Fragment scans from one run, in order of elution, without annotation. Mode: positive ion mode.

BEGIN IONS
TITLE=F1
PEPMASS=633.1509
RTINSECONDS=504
633.1516 100
631.4495 8
631.3354 5
357.0629 5
355.0750 5
325.1597 5
269.1355 5
245.1201 5
197.0812 5
123.0405 8
END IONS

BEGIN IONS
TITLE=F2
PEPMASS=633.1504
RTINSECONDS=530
633.1516 100
631.4465 1
431.0890 1
373.1040 1
372.1036 1
361.0243 2
360.0301 2
359.0295 1
358.0676 3
357.0697 7
356.0693 3
355.0704 4
301.0605 3
300.0593 2
299.0652 3
297.0809 1
287.0091 2
286.0117 3
285.0114 3
266.9976 1
227.0385 1
226.0457 1
225.0480 3
224.0632 2
223.0652 5
197.0777 1
181.0823 1
123.0424 2
END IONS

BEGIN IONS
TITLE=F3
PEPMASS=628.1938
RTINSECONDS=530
430.0913 8
429.0853 6
373.0849 6
372.1045 7
371.1007 24
361.0290 9
360.0295 10
359.0287 30
358.0699 5
357.0670 26
356.0705 36
355.0705 100
341.0188 6
301.0565 5
300.0638 15
299.0616 61
297.0828 7
286.0076 9
285.0092 42
281.0522 11
266.9992 9
226.0444 7
225.0451 24
224.0655 16
223.0644 55
167.0561 13
149.0441 7
73.0472 10
END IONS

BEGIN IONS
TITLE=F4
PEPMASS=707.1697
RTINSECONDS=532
707.1700 100
705.5076 5
357.0675 9
355.0672 4
299.0848 4
291.1551 4
255.1258 5
223.0931 5
223.0643 4
184.0715 13
181.0815 5
163.0750 4
123.0413 10
END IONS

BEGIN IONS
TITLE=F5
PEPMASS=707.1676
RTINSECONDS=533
707.1699 100
705.4527 4
704.5073 4
373.1023 5
358.0643 5
357.0735 5
355.0769 5
327.2237 4
301.0590 5
281.0496 4
235.1308 6
197.0777 7
184.0734 19
123.0430 7
END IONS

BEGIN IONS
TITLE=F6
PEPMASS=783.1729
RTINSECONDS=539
783.1711 100
781.3989 6
781.1829 48
325.1594 5
295.1584 7
207.9953 8
184.0719 24
181.0858 7
123.0808 6
123.0414 11
109.1001 6
END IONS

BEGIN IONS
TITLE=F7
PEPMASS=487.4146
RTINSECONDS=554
487.4116 100
485.3918 10
195.0954 5
183.0636 10
163.0727 5
137.0547 6
123.0414 10
END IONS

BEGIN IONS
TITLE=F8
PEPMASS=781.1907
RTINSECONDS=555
781.1883 100
778.5740 6
403.1949 5
401.2066 5
333.2813 5
321.1286 5
295.1511 5
267.1154 6
208.0000 10
197.0788 5
193.0826 7
184.0753 7
181.0825 6
179.0670 7
137.0541 5
123.0407 5
END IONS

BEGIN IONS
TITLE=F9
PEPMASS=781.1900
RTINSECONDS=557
781.1877 100
779.5284 4
779.4099 4
778.5767 5
437.2144 4
393.2953 4
369.1973 3
357.0704 4
356.0709 7
299.0628 4
237.1103 9
209.0833 4
207.9974 4
184.0720 10
123.0437 4
67.0554 4
END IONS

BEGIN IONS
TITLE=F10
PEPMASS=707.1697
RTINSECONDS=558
707.1698 100
705.4474 1
431.0873 2
430.0867 1
373.1010 2
362.0250 1
361.0247 2
360.0281 1
359.0285 2
358.0723 1
357.0673 4
356.0717 2
355.2743 1
355.0658 4
305.1286 1
301.0640 1
300.0639 1
299.0622 2
287.0062 1
285.0103 2
237.1133 1
226.0467 1
225.0427 1
223.0639 2
209.0781 1
184.0726 2
137.0585 1
123.0401 1
END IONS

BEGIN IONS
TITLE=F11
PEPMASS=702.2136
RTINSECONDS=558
445.1217 8
430.0887 11
429.0892 26
373.0842 9
372.1022 8
371.1033 25
361.0236 6
360.0272 17
359.0282 45
357.0705 13
356.0718 30
355.0699 100
341.0197 14
301.0590 7
300.0645 15
299.0628 55
297.0838 10
286.0113 7
285.0085 32
281.0514 18
267.0003 9
225.0416 19
223.0641 40
207.0340 7
184.0747 13
167.0542 10
149.0439 11
73.0479 9
END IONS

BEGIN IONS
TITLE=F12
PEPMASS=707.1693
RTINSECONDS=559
707.1675 100
705.4694 1
705.4186 2
432.1027 1
431.0806 2
373.0972 1
361.0314 3
358.0731 2
357.0661 5
356.0716 3
355.2604 2
355.0686 3
301.0591 2
299.0653 2
297.0862 1
286.0093 2
251.0780 1
235.1282 2
225.0567 4
223.0658 2
197.0811 2
184.0730 5
180.1168 1
163.0758 1
153.0535 2
151.0406 1
137.0577 2
123.0426 2
END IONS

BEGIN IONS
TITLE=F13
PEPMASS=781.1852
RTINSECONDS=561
781.1874 100
779.4308 3
777.5149 3
583.4319 3
439.1860 3
381.2007 3
361.2421 3
358.0651 3
357.0720 4
356.0667 3
355.0711 7
339.1422 3
300.0631 3
299.0629 6
253.1405 3
237.1104 5
211.0979 3
208.0014 3
197.0792 4
184.0714 5
146.9814 4
123.0811 3
123.0404 3
END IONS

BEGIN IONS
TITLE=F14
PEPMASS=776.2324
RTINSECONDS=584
503.1073 5
445.1212 12
431.0882 7
430.0892 10
429.0884 33
415.0373 6
373.0933 9
372.1025 11
371.1014 32
361.0226 6
360.0266 10
359.0292 44
357.0677 19
356.0714 38
355.0701 100
341.0181 9
301.0597 6
300.0610 13
299.0623 49
297.0828 9
287.0093 5
286.0109 5
285.0107 28
281.0514 12
267.0005 6
225.0435 13
223.0636 31
167.0555 13
END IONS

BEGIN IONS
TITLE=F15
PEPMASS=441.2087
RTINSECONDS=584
439.2249 59
311.1433 47
267.1164 37
255.1198 35
253.1084 35
237.1063 48
235.1322 38
219.1351 34
211.0982 35
209.0769 66
197.0741 43
195.1019 43
181.0815 54
179.0685 49
165.0892 39
164.0815 33
151.0754 34
123.0416 100
121.0644 63
END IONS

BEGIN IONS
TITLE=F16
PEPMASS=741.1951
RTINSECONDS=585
739.6939 26
503.1084 7
430.0925 6
429.0899 8
417.0331 7
416.0387 9
415.0362 15
361.0222 12
360.0290 17
359.0261 44
355.0694 17
344.9730 14
341.0199 7
327.9709 8
326.9630 7
301.0577 14
300.0620 29
299.0621 100
285.0063 9
282.0528 9
281.0504 22
239.0961 31
225.0417 21
221.0838 11
167.0565 37
150.0452 9
149.0457 25
147.0658 13
END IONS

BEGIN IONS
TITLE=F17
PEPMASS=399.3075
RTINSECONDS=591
399.3069 100
340.3602 7
338.3452 7
303.3015 6
227.1295 4
209.0764 11
197.0795 6
193.0835 5
177.0876 6
165.0925 10
149.1292 4
123.0816 8
123.0386 7
121.0650 13
109.1022 6
95.0822 4
END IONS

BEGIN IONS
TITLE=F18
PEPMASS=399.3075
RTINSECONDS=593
399.3086 100
338.3367 5
267.1176 5
253.1499 5
237.1083 6
233.1909 5
211.0957 6
209.0780 6
197.0777 6
181.0811 7
165.0908 6
153.1297 6
149.1377 9
139.0712 5
135.1186 7
123.0787 5
123.0421 7
121.0633 15
119.0499 5
113.0626 6
97.1022 5
93.0693 5
89.0571 5
END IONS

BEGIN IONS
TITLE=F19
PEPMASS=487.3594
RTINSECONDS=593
487.3602 100
485.3532 4
485.3052 7
311.1478 6
255.1214 4
223.0964 5
193.0798 4
137.0569 5
123.0417 9
121.0612 5
END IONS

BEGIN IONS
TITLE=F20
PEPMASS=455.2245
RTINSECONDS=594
453.3606 60
453.2331 38
269.1359 48
267.1228 49
251.1206 37
209.0772 100
197.0798 45
193.0832 39
181.0807 51
179.0677 54
165.0538 51
137.0598 62
123.0401 60
END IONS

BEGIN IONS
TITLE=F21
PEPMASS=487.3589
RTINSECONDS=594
487.3603 100
485.3442 6
485.2382 5
267.1185 5
209.0760 5
181.0854 5
137.0566 9
123.0407 7
95.0847 4
END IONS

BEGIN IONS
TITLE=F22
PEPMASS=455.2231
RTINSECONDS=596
455.2223 61
381.1842 53
325.1605 49
313.1265 43
267.1236 40
253.1015 51
251.1255 46
251.0900 56
239.0880 40
223.0933 69
209.0791 100
207.1000 63
197.0745 41
193.0805 49
187.0359 40
181.0818 46
179.0649 55
177.0844 40
169.0855 54
163.0773 44
123.0421 83
121.0634 48
END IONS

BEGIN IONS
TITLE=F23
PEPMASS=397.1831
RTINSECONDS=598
338.3408 49
321.3183 31
267.1183 38
237.1129 33
209.0797 100
197.0765 59
195.0979 55
183.0656 38
165.0935 52
164.0798 36
137.0964 32
128.1077 27
121.0642 70
109.1008 45
END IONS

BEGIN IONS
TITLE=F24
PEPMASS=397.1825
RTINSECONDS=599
397.1801 26
395.2307 26
395.1908 27
321.3239 34
303.3056 25
265.1103 31
237.1160 49
211.0943 30
209.0796 98
207.0997 31
181.0844 29
149.1349 36
139.1129 30
139.0724 29
123.0422 71
121.0623 100
109.1007 36
97.0641 32
END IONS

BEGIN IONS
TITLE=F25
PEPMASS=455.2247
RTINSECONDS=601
453.3853 35
453.2531 52
283.1133 27
267.1190 43
235.1309 33
223.0945 41
210.0752 39
209.0802 74
195.0977 33
181.0849 57
165.0519 44
123.0410 100
END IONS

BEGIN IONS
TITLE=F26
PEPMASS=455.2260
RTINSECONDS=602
455.2242 54
453.3587 32
453.2451 39
453.2117 39
335.1798 30
309.1286 29
255.1185 47
237.1114 51
223.0916 46
209.0793 100
207.0697 28
205.0799 28
197.0764 43
193.0825 92
177.0935 49
123.0781 42
123.0423 97
END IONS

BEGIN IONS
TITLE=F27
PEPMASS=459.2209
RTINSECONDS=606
457.3512 100
457.2431 8
311.1443 8
255.1177 5
253.1143 5
235.1331 5
223.0981 6
210.0761 5
197.0804 11
137.0604 5
123.0422 24
END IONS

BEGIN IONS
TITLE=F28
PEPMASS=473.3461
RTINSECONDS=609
473.3453 100
471.3363 8
471.2903 5
251.1274 7
225.1126 5
209.0785 8
197.0825 5
179.0683 9
123.0425 10
END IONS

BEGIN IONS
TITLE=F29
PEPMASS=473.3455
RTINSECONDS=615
473.3479 100
471.3783 6
255.1180 6
211.0953 6
197.0731 7
195.1022 5
193.0851 7
181.0824 5
179.1024 5
165.0533 7
123.0409 16
END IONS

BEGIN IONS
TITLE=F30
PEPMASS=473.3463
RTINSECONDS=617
473.3442 100
471.3229 4
267.1215 4
255.1181 6
253.1084 4
237.1109 5
209.0774 4
207.1027 5
197.0786 6
181.0875 6
139.0709 5
137.0564 6
123.0404 12
114.0664 4
END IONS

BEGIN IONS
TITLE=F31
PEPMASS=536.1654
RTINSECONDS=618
417.0335 6
416.0359 9
415.0373 15
359.0272 17
346.9741 6
345.9772 9
344.9756 26
301.0617 10
300.0632 34
299.0622 100
283.0504 7
282.0526 11
281.0520 29
239.0959 8
237.1097 7
225.0428 8
223.0652 7
167.0554 35
149.0442 36
147.0654 10
137.0576 5
123.0414 6
73.0470 7
END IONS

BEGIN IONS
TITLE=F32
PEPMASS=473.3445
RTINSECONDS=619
473.3475 100
471.3362 7
267.1196 4
255.1201 5
251.1262 4
237.1095 5
209.0816 5
197.0760 3
139.0737 5
123.0397 8
121.0608 3
114.0654 4
END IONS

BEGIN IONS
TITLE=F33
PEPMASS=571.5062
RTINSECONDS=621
571.5079 100
569.4825 13
569.3018 7
568.5603 8
351.1723 5
311.1406 7
297.0941 5
295.1515 6
281.1409 6
279.1222 5
269.1396 4
267.1219 5
255.1219 5
253.0981 5
251.1241 8
237.1064 10
211.0958 6
197.0793 5
195.0992 7
193.0854 5
181.0842 17
177.1159 6
177.0889 5
149.0589 5
137.0587 6
123.0423 11
89.0586 5
END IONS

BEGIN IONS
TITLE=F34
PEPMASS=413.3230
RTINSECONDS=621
413.3238 100
411.2752 5
295.1485 6
267.1229 6
255.1181 7
237.1109 6
223.0952 9
209.0783 12
195.0981 6
179.0647 7
164.0784 6
123.0392 11
END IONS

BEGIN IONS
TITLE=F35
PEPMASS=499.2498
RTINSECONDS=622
499.2514 48
497.2829 54
497.2521 42
309.1330 27
295.1444 32
255.1246 37
254.1100 27
251.1282 27
237.1125 64
209.0777 100
193.0848 42
181.0836 44
179.0729 37
177.0875 28
165.0523 30
163.0737 36
138.0627 29
123.0423 58
END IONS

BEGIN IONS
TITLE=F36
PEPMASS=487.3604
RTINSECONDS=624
487.3606 100
485.3469 5
485.3138 3
289.1407 3
209.0764 7
197.0835 5
193.0815 3
123.0418 4
121.0614 4
END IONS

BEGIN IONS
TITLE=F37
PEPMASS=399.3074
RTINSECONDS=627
399.3098 100
338.3456 4
269.1376 3
267.1227 4
237.1077 3
233.1873 3
211.0943 3
209.0777 4
196.1040 3
183.0602 3
181.0801 3
165.0938 3
135.1125 5
123.0422 6
121.0648 13
81.0675 4
END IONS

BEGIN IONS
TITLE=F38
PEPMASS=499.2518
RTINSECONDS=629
499.2498 62
497.2685 46
351.1715 26
311.1452 37
309.1316 27
295.1525 52
277.1413 27
255.1172 35
251.1236 55
238.1107 28
237.1116 100
221.1124 44
209.0815 31
197.0778 25
195.1000 26
193.0800 25
183.0598 28
179.0680 33
137.0544 24
133.0833 28
123.0787 26
123.0428 96
114.0653 37
109.1017 25
END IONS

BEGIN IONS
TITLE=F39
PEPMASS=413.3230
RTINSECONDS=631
413.3240 100
223.0918 9
209.0758 16
137.0597 5
114.0660 8
END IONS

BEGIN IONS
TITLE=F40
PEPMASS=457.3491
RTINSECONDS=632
457.3511 100
455.3370 5
255.1185 4
237.1446 5
237.1103 5
221.1188 5
209.0777 6
193.0842 4
181.0803 4
179.1045 5
137.0601 5
123.0393 13
121.0634 4
END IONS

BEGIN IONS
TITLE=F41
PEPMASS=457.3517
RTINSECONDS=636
457.3510 100
455.3405 5
455.2331 4
268.1212 4
267.1272 5
237.1111 6
209.0757 7
197.0805 7
193.0806 8
163.0741 6
123.0409 13
END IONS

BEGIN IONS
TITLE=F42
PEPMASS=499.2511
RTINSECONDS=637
497.2745 47
497.2372 32
295.1472 35
277.1408 26
255.1236 39
251.1242 30
237.1098 49
235.1369 27
211.0953 44
209.0748 41
197.1169 30
181.0820 55
179.1065 35
164.0803 28
124.0501 27
123.0413 100
END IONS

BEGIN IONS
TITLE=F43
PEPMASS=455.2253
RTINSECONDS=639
455.2305 42
453.2798 38
453.2477 59
453.1628 31
452.2927 32
267.1206 31
265.1052 34
251.1261 29
237.0984 28
209.0775 65
197.0806 34
193.0835 53
181.0814 37
179.0685 41
177.0929 31
123.0417 100
END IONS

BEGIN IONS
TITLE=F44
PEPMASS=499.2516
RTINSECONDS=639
499.2550 64
497.2642 54
437.1930 34
325.1628 28
267.1183 33
255.1158 27
253.1060 27
251.0890 32
237.1451 29
237.1066 60
223.0947 67
197.0782 62
195.1025 33
193.0826 32
181.0842 69
164.0821 32
137.0572 41
123.0417 100
END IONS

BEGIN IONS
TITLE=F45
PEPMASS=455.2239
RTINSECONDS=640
455.2283 37
325.1694 43
295.1495 53
253.1450 39
237.1094 57
223.0930 52
210.0872 35
209.0780 100
197.0812 43
191.0701 45
183.0640 61
181.0835 49
137.0567 56
123.0450 41
END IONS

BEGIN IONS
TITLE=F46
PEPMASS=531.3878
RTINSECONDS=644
531.3850 100
529.4673 8
529.3618 6
271.0954 4
255.1176 4
237.1081 8
221.1163 7
197.0776 7
195.0964 5
161.0971 4
137.0557 4
123.0437 6
END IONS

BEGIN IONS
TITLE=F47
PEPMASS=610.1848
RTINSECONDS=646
420.9927 6
419.9948 8
418.9973 16
415.0360 11
400.9871 9
357.0669 19
356.0700 33
355.0701 100
344.9741 7
301.0598 8
300.0627 10
299.0625 52
287.0067 7
286.0107 6
285.0098 44
281.0520 15
267.0005 8
241.0942 6
240.0950 12
239.0954 47
225.0443 7
222.0856 6
221.0842 19
167.0541 18
149.0445 21
147.0650 6
91.0573 6
73.0477 11
END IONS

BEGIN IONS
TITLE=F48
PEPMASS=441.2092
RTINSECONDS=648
439.2957 28
439.2266 100
351.1705 29
295.1526 45
267.1204 38
252.1313 34
237.1088 58
235.1262 28
223.0988 49
197.0748 58
195.1024 29
181.0823 72
165.0528 40
164.0801 37
123.0408 76
121.0632 43
END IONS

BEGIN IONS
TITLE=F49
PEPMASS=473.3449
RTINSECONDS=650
473.3469 100
255.1213 9
237.1098 5
209.0819 5
181.0848 5
165.0548 5
137.0600 4
123.0423 15
END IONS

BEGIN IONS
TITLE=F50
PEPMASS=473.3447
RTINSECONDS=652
473.3457 100
471.3274 4
457.2998 5
381.1932 4
255.1213 4
209.0779 8
197.0785 13
195.1000 5
193.0803 4
179.0688 5
177.0906 5
137.0569 6
124.0461 6
END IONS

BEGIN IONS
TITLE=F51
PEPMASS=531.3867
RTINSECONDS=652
531.3890 100
529.4591 8
529.4256 8
239.0886 4
237.1123 4
209.1191 3
123.0423 12
114.0646 4
END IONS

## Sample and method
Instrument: maXis
Run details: run type: blank
Data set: Urine Storage Study 5.16.22
Accession: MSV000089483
